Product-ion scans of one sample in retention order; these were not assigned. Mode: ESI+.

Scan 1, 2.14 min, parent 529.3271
86.0982 ... 8
104.1092 ... 92
111.0811 ... 7
162.9449 ... 14
195.0367 ... 21
236.9860 ... 10
240.0987 ... 5
316.9487 ... 12
327.2960 ... 63
335.1343 ... 9
335.2169 ... 36
335.2313 ... 10
366.1895 ... 6
433.2043 ... 12
445.2023 ... 27
445.2258 ... 7
469.0854 ... 11
469.2811 ... 11
470.2859 ... 14
473.1152 ... 7
489.2176 ... 22
492.2784 ... 11
492.3452 ... 151
493.3179 ... 7
493.3336 ... 25
499.7987 ... 33
511.4071 ... 7
527.6357 ... 33
529.3293 ... 1000

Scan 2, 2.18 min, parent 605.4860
59.0620 ... 99
117.1059 ... 77
195.0322 ... 16
217.0175 ... 54
217.0264 ... 11
411.0315 ... 23
411.3564 ... 15
411.3893 ... 38
465.2380 ... 24
486.3646 ... 25
525.4575 ... 34
543.2578 ... 17
545.2811 ... 9
587.1726 ... 9
587.4603 ... 72
587.5061 ... 36
588.4242 ... 121
588.4661 ... 27
605.4832 ... 1000

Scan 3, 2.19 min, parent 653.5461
59.0625 ... 137
459.2467 ... 12
477.1320 ... 30
511.1924 ... 52
533.3445 ... 96
549.3061 ... 83
565.2090 ... 13
571.3643 ... 20
573.4332 ... 20
593.2122 ... 32
615.4123 ... 28
618.4601 ... 46
633.4261 ... 14
633.4368 ... 35
653.5474 ... 1000

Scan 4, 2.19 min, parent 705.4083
59.0622 ... 29
184.0750 ... 19
217.0177 ... 76
217.1052 ... 26
455.1339 ... 54
510.3502 ... 25
511.1986 ... 135
511.3300 ... 6
511.3581 ... 86
645.2850 ... 13
645.4503 ... 5
705.4112 ... 1000

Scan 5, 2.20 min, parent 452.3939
59.0628 ... 51
69.0705 ... 19
87.0454 ... 16
89.0621 ... 119
100.1111 ... 35
133.0860 ... 281
135.1134 ... 36
177.1055 ... 91
195.0326 ... 33
239.1501 ... 1000
258.2794 ... 44
271.2488 ... 38
299.2372 ... 30
305.2546 ... 20
337.2686 ... 32
339.3050 ... 21
353.3277 ... 84
361.1854 ... 22
371.3274 ... 22
379.0885 ... 57
381.3244 ... 68
389.3410 ... 318
399.3049 ... 35
399.3272 ... 295
416.3521 ... 24
417.3389 ... 358
434.3805 ... 24
435.1539 ... 201
435.1819 ... 12
435.3626 ... 712

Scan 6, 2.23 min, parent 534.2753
147.0204 ... 13
244.9979 ... 49
321.0277 ... 63
377.0903 ... 188
433.1526 ... 1000
478.2130 ... 20
489.2171 ... 57
534.2740 ... 469

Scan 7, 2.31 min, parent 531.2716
104.1091 ... 32
119.0863 ... 465
133.0649 ... 94
146.9842 ... 20
195.0351 ... 35
235.1452 ... 67
261.1202 ... 26
263.1341 ... 39
274.2758 ... 114
275.2762 ... 30
279.1163 ... 44
289.1512 ... 61
295.1995 ... 23
307.1297 ... 29
307.1539 ... 23
337.2251 ... 29
342.3058 ... 42
348.3105 ... 24
397.1959 ... 70
411.0345 ... 60
411.1731 ... 53
470.9742 ... 28
471.0630 ... 36
471.2836 ... 43
471.3011 ... 75
472.2935 ... 509
473.3647 ... 21
487.3301 ... 65
489.2309 ... 31
490.2215 ... 34
491.2402 ... 29
495.3492 ... 44
495.4313 ... 29
513.3135 ... 30
513.3471 ... 22
531.2737 ... 1000

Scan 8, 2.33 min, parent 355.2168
59.0643 ... 11
98.9764 ... 20
295.1956 ... 1000
296.1997 ... 37
313.2031 ... 219
314.2086 ... 13
337.2688 ... 14
355.2128 ... 106

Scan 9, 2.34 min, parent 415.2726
98.9764 ... 15
295.1952 ... 1000
296.1938 ... 45
303.0827 ... 16
313.2055 ... 285
314.2061 ... 16
331.2211 ... 13
355.1410 ... 23
355.2156 ... 233
373.2271 ... 59
415.2759 ... 25

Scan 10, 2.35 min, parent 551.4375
59.0632 ... 68
295.0084 ... 11
295.1946 ... 1000
313.2060 ... 322
331.2217 ... 47
341.3060 ... 23
413.3137 ... 17
471.3675 ... 36
489.2165 ... 14
491.1992 ... 23
491.2333 ... 52
515.4481 ... 19
551.4337 ... 917

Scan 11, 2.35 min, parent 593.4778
59.0651 ... 22
95.0887 ... 16
179.1438 ... 19
265.2148 ... 17
279.2336 ... 99
280.2374 ... 58
295.2066 ... 16
295.2263 ... 21
296.1945 ... 23
339.2530 ... 17
389.3488 ... 45
390.3470 ... 34
399.3354 ... 55
403.3587 ... 78
419.3379 ... 16
427.3510 ... 31
447.3536 ... 16
448.3392 ... 16
461.3752 ... 41
462.3599 ... 37
473.2428 ... 31
491.2482 ... 19
522.4357 ... 22
533.3555 ... 22
539.4334 ... 26
540.4384 ... 75
540.4661 ... 53
551.3633 ... 18
552.4436 ... 49
557.4586 ... 182
558.4635 ... 303
570.4382 ... 18
575.4386 ... 18
575.4653 ... 180
576.4692 ... 110
593.4753 ... 1000

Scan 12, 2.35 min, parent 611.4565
277.2141 ... 28
278.2194 ... 21
279.2322 ... 136
280.2370 ... 117
293.2107 ... 16
294.2133 ... 24
295.1953 ... 1000
313.2087 ... 253
316.2462 ... 15
331.2167 ... 28
354.2315 ... 20
355.2190 ... 100
355.2649 ... 17
373.2389 ... 42
390.3400 ... 30
390.3632 ... 23
392.3584 ... 58
403.3570 ... 55
404.3616 ... 96
417.2111 ... 38
430.3503 ... 19
462.3602 ... 26
474.3674 ... 13
522.4330 ... 16
522.4602 ... 14
524.3717 ... 26
540.4534 ... 55
551.4334 ... 766
557.4495 ... 22
558.4601 ... 278
569.4391 ... 117
576.4706 ... 492
593.4612 ... 30
594.4545 ... 48
594.4834 ... 318
611.4594 ... 263

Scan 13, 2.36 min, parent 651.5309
59.0630 ... 118
184.0748 ... 175
185.0759 ... 24
201.0477 ... 16
217.0225 ... 8
338.2412 ... 10
395.0618 ... 15
395.0801 ... 18
457.3295 ... 31
489.2040 ... 24
531.3529 ... 30
593.4708 ... 20
607.3839 ... 31
615.4398 ... 9
617.4716 ... 48
649.3678 ... 19
651.5280 ... 1000

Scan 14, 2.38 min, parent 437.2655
59.0626 ... 183
195.0295 ... 95
256.9605 ... 18
256.9757 ... 49
295.1941 ... 135
295.2072 ... 65
313.1977 ... 40
377.1980 ... 1000
377.2409 ... 74
395.2037 ... 301
395.2339 ... 15
400.9855 ... 61
401.3290 ... 46
419.3433 ... 62

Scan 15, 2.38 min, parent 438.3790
59.0620 ... 113
85.1014 ... 18
89.0607 ... 112
125.0946 ... 33
125.1012 ... 11
133.0853 ... 195
149.0262 ... 48
177.1044 ... 26
177.1109 ... 119
195.1222 ... 42
239.1496 ... 926
266.2808 ... 32
314.2067 ... 53
356.2198 ... 56
377.1833 ... 77
377.2158 ... 87
378.1983 ... 460
396.2137 ... 197
403.3162 ... 20
403.3417 ... 60
421.3512 ... 883
438.3753 ... 1000

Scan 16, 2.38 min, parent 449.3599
59.0637 ... 28
100.1102 ... 33
116.9645 ... 27
195.0317 ... 91
385.3527 ... 48
403.3545 ... 74
403.3672 ... 49
413.3465 ... 182
449.3579 ... 1000

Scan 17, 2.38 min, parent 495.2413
59.0667 ... 17
83.0850 ... 20
104.1146 ... 45
124.9975 ... 24
131.0978 ... 25
161.1319 ... 42
179.1434 ... 29
195.0363 ... 351
197.1499 ... 115
217.0161 ... 354
217.0263 ... 55
239.0004 ... 1000
301.2012 ... 176
301.2143 ... 38
301.2271 ... 57
377.2107 ... 42
435.2113 ... 23
435.2290 ... 23
435.2481 ... 46
449.3898 ... 70
477.3826 ... 24
495.2445 ... 489

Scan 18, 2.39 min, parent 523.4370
59.0657 ... 123
104.1079 ... 280
105.1113 ... 70
184.0746 ... 1000
185.0814 ... 515
195.0370 ... 335
279.2285 ... 153
281.0490 ... 153
389.3386 ... 45
401.1537 ... 46
463.1681 ... 197
465.2252 ... 148
469.4110 ... 148
487.4009 ... 151
505.3562 ... 359
505.4177 ... 759
505.4320 ... 180
505.4609 ... 103
523.4357 ... 508

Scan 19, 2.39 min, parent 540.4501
59.0646 ... 7
89.0598 ... 61
111.1201 ... 15
133.0852 ... 88
159.1201 ... 30
165.1285 ... 28
177.1063 ... 32
179.1434 ... 13
207.1651 ... 21
215.1642 ... 28
219.1751 ... 21
223.1735 ... 22
229.2026 ... 29
279.2263 ... 31
283.1718 ... 45
307.2596 ... 59
327.1985 ... 273
327.2202 ... 61
333.2768 ... 35
385.3333 ... 9
391.3644 ... 38
469.4112 ... 71
482.3230 ... 32
487.4177 ... 284
498.2019 ... 43
504.4175 ... 22
505.3562 ... 22
505.4189 ... 684
523.4305 ... 434
523.4459 ... 139
540.4461 ... 1000

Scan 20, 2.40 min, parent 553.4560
59.0611 ... 250
59.0754 ... 39
296.1993 ... 65
297.1992 ... 173
465.2906 ... 54
493.2136 ... 28
511.1996 ... 28
536.4609 ... 174
553.4478 ... 1000

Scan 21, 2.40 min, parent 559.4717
59.0622 ... 8
161.1315 ... 12
185.1316 ... 9
189.1655 ... 19
195.0391 ... 31
261.2074 ... 5
262.2029 ... 15
277.2044 ... 5
302.2101 ... 73
303.2097 ... 5
337.2072 ... 23
365.1331 ... 42
391.2904 ... 19
417.3707 ... 10
421.3340 ... 26
431.3936 ... 32
437.2364 ... 20
488.4094 ... 28
499.2436 ... 49
506.4157 ... 21
523.4457 ... 21
524.4463 ... 21
541.4395 ... 113
541.5068 ... 22
559.4689 ... 1000

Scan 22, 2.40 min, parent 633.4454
59.0628 ... 47
195.0400 ... 14
278.2064 ... 6
355.2112 ... 13
377.1963 ... 18
513.2072 ... 13
534.3578 ... 8
573.4158 ... 116
591.4302 ... 9
615.4673 ... 6
631.4022 ... 21
633.4434 ... 1000

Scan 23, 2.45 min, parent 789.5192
116.9673 ... 65
134.9799 ... 18
195.0355 ... 1000
316.2015 ... 28
401.1977 ... 104
411.0572 ... 24
474.2554 ... 15
546.3568 ... 55
595.4301 ... 227
729.3435 ... 30
729.4083 ... 12
729.4655 ... 24
771.5079 ... 13
771.5314 ... 13
789.5209 ... 948

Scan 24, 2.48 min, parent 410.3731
57.0717 ... 17
59.0627 ... 511
71.0859 ... 24
97.0623 ... 15
109.1021 ... 13
113.1338 ... 55
115.0771 ... 60
121.0276 ... 52
133.0833 ... 19
149.0241 ... 947
150.0269 ... 15
154.1348 ... 23
167.0351 ... 102
216.1358 ... 27
217.0210 ... 30
232.9803 ... 13
250.9945 ... 14
261.1492 ... 83
279.1611 ... 93
282.1612 ... 32
293.1588 ... 21
321.2083 ... 16
328.2286 ... 116
335.3147 ... 17
336.1904 ... 28
339.2376 ... 11
347.2911 ... 22
375.2514 ... 23
375.3208 ... 36
392.3681 ... 12
393.2295 ... 291
393.2750 ... 18
393.2996 ... 39
393.3242 ... 58
393.3473 ... 31
410.3726 ... 1000

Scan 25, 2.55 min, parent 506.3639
86.1001 ... 30
125.0036 ... 13
137.1311 ... 10
147.0209 ... 14
163.0173 ... 50
166.0611 ... 15
181.0282 ... 8
195.0314 ... 20
311.3033 ... 10
321.0278 ... 67
321.1018 ... 5
377.0877 ... 170
433.1462 ... 15
433.1639 ... 71
447.2943 ... 52
463.2753 ... 50
489.2149 ... 114
489.2393 ... 35
489.4005 ... 38
506.3600 ... 1000

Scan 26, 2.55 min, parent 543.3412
86.1000 ... 11
104.1075 ... 88
118.9185 ... 10
125.0143 ... 6
162.9465 ... 36
181.0254 ... 12
184.0735 ... 52
195.0357 ... 7
240.0972 ... 8
263.1663 ... 23
321.2612 ... 10
323.2256 ... 26
341.3037 ... 35
343.6603 ... 13
379.2607 ... 14
447.2120 ... 11
459.2213 ... 15
459.2375 ... 8
503.2459 ... 16
506.2962 ... 58
506.3115 ... 12
506.3637 ... 145
513.8088 ... 106
543.3436 ... 1000

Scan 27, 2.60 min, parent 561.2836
59.0628 ... 104
187.1490 ... 6
195.0362 ... 17
279.2469 ... 7
289.1370 ... 5
307.2657 ... 6
345.1978 ... 6
403.2202 ... 10
431.3890 ... 6
441.1598 ... 16
457.3304 ... 17
464.4177 ... 6
479.1968 ... 41
482.3358 ... 10
497.2026 ... 8
501.1799 ... 26
501.2495 ... 7
501.2769 ... 27
501.3127 ... 24
502.2854 ... 10
503.2504 ... 17
525.4526 ... 8
543.4253 ... 12
543.4609 ... 12
543.4825 ... 16
559.5107 ... 9
559.5742 ... 5
559.7043 ... 5
561.2838 ... 1000

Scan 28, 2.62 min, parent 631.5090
59.0628 ... 124
104.1075 ... 30
146.9827 ... 15
195.0375 ... 46
253.0927 ... 51
281.0485 ... 13
282.0519 ... 12
327.2269 ... 170
341.2990 ... 27
349.0539 ... 12
353.1953 ... 34
353.2061 ... 16
356.0657 ... 16
437.1899 ... 14
437.3534 ... 22
467.2201 ... 12
487.2797 ... 448
515.2407 ... 17
527.2574 ... 13
530.3790 ... 15
546.3508 ... 1000
546.4161 ... 12
551.4627 ... 14
569.3633 ... 20
571.2589 ... 16
571.3613 ... 16
573.3850 ... 22
573.4468 ... 30
595.4092 ... 11
599.4575 ... 24
613.4052 ... 18
613.4277 ... 24
613.4804 ... 16

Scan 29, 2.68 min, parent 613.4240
185.1175 ... 39
219.1747 ... 21
262.2195 ... 33
279.2312 ... 318
280.2357 ... 268
281.2443 ... 21
282.2501 ... 29
297.2452 ... 51
298.2486 ... 60
299.2553 ... 24
300.2617 ... 20
315.2524 ... 90
316.2560 ... 67
318.2697 ... 20
335.2245 ... 21
376.3647 ... 32
391.3551 ... 52
392.3588 ... 85
400.3405 ... 22
405.3689 ... 68
406.3775 ... 167
418.3801 ... 29
421.3668 ... 21
422.3750 ... 28
435.3477 ... 74
436.3499 ... 155
484.2433 ... 23
540.3107 ... 25
542.4653 ... 58
560.4758 ... 338
577.4815 ... 51
578.4847 ... 1000
595.4073 ... 23
595.4943 ... 35
596.4973 ... 590
613.4257 ... 978

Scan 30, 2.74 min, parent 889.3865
59.0625 ... 76
116.9685 ... 13
195.0358 ... 316
252.3005 ... 11
253.0892 ... 1000
695.3561 ... 256
831.3476 ... 77
889.3963 ... 221

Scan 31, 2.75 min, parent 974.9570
524.3737 ... 18
525.1763 ... 18
581.2271 ... 78
581.2489 ... 68
581.2791 ... 21
582.2543 ... 56
637.3039 ... 1000
638.2945 ... 98
638.3164 ... 37
639.3186 ... 73
640.3013 ... 13
640.3316 ... 45
654.3097 ... 84
654.3406 ... 107
655.3403 ... 100
656.3319 ... 55
657.3540 ... 79
659.2874 ... 832
660.3024 ... 44
966.4466 ... 64
974.9648 ... 796

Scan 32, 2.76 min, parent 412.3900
59.0620 ... 633
59.0877 ... 13
100.1096 ... 32
121.1010 ... 45
217.0147 ... 120
218.0212 ... 110
232.9823 ... 44
293.0063 ... 79
293.2424 ... 10
311.0199 ... 51
336.3276 ... 43
352.0432 ... 11
377.3380 ... 56
412.3885 ... 1000

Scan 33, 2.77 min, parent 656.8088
337.0251 ... 23
338.0255 ... 16
339.0274 ... 14
393.0826 ... 21
394.0928 ... 17
395.0948 ... 20
471.1300 ... 17
525.1766 ... 49
526.1841 ... 61
527.1844 ... 63
581.2437 ... 149
582.2444 ... 104
583.2491 ... 349
584.2563 ... 36
637.3058 ... 372
638.3104 ... 25
639.3103 ... 1000
640.3130 ... 90
648.2994 ... 18
654.3345 ... 67
656.8119 ... 87

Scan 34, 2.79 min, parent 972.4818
335.2078 ... 13
525.1733 ... 18
581.2421 ... 200
637.3078 ... 1000
638.3043 ... 26
654.3313 ... 323
972.4790 ... 293

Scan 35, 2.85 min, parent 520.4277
81.0729 ... 17
95.0888 ... 21
104.1068 ... 69
107.0877 ... 20
109.0997 ... 36
121.0994 ... 18
121.1035 ... 14
123.1167 ... 13
135.0810 ... 22
137.1313 ... 45
149.1333 ... 13
163.1088 ... 15
167.1093 ... 35
171.1160 ... 25
173.1322 ... 15
184.0737 ... 294
223.1706 ... 72
239.1586 ... 57
240.1712 ... 36
251.1995 ... 205
251.2201 ... 30
279.1165 ... 19
279.2307 ... 187
303.2273 ... 27
355.2622 ... 75
369.2695 ... 30
373.2780 ... 15
391.2821 ... 30
433.1559 ... 32
433.3293 ... 32
449.3856 ... 24
467.3864 ... 190
485.3985 ... 182
502.3254 ... 122
503.4128 ... 1000
520.4333 ... 470

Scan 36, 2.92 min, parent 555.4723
59.0627 ... 202
195.0377 ... 10
207.0322 ... 21
208.0339 ... 12
223.0641 ... 57
224.0637 ... 43
267.0002 ... 17
267.9996 ... 62
281.0505 ... 30
282.0499 ... 23
297.0929 ... 7
298.0814 ... 7
355.0690 ... 88
356.0718 ... 169
371.1016 ... 112
372.1024 ... 233
497.2713 ... 25
520.4539 ... 19
538.1401 ... 23
538.1599 ... 15
538.4239 ... 33
555.4716 ... 1000

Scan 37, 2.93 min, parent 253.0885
59.0626 ... 461
88.9377 ... 26
114.9531 ... 35
116.9683 ... 763
134.9780 ... 55
152.9889 ... 25
195.0365 ... 1000
253.0896 ... 84

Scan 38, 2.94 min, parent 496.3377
86.0967 ... 17
89.0619 ... 29
104.1089 ... 42
124.9995 ... 14
133.0879 ... 77
177.1111 ... 43
184.0731 ... 262
221.1344 ... 20
239.1453 ... 18
258.1070 ... 12
283.1767 ... 369
355.3248 ... 7
375.9872 ... 8
443.3888 ... 34
461.3915 ... 53
478.3266 ... 110
479.3990 ... 119
496.3402 ... 1000

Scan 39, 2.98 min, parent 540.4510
89.0584 ... 29
104.1084 ... 37
109.1000 ... 19
133.0845 ... 177
173.1338 ... 24
175.1443 ... 33
177.1166 ... 41
184.0734 ... 63
185.0759 ... 42
187.1515 ... 42
189.1625 ... 25
217.1719 ... 27
219.1721 ... 18
235.1735 ... 28
237.1797 ... 95
237.2222 ... 38
251.2030 ... 39
279.2339 ... 31
327.2043 ... 479
329.2443 ... 45
329.3237 ... 22
371.3316 ... 71
389.3274 ... 49
389.3517 ... 24
451.3943 ... 66
459.4279 ... 159
469.3997 ... 381
469.4207 ... 27
487.4158 ... 236
505.4260 ... 641
505.4649 ... 56
522.3896 ... 127
523.4314 ... 406
523.4482 ... 201
538.7148 ... 29
540.4486 ... 1000

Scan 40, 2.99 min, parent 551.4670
57.0708 ... 19
59.0624 ... 19
81.0697 ... 15
95.0847 ... 24
131.0863 ... 37
184.0762 ... 137
195.0333 ... 65
255.2374 ... 26
265.2134 ... 27
279.2292 ... 68
279.2421 ... 27
315.2750 ... 58
317.1070 ... 58
391.3691 ... 16
401.3337 ... 65
431.2527 ... 68
471.3555 ... 18
491.3606 ... 18
497.4438 ... 73
508.2690 ... 55
515.4276 ... 62
515.4481 ... 198
533.4329 ... 94
533.4543 ... 1000
551.4597 ... 761

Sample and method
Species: Homo sapiens
Clinical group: bipolar disorder (type I)
Method: positive mode QTOF
Material: fasted plasma
Project: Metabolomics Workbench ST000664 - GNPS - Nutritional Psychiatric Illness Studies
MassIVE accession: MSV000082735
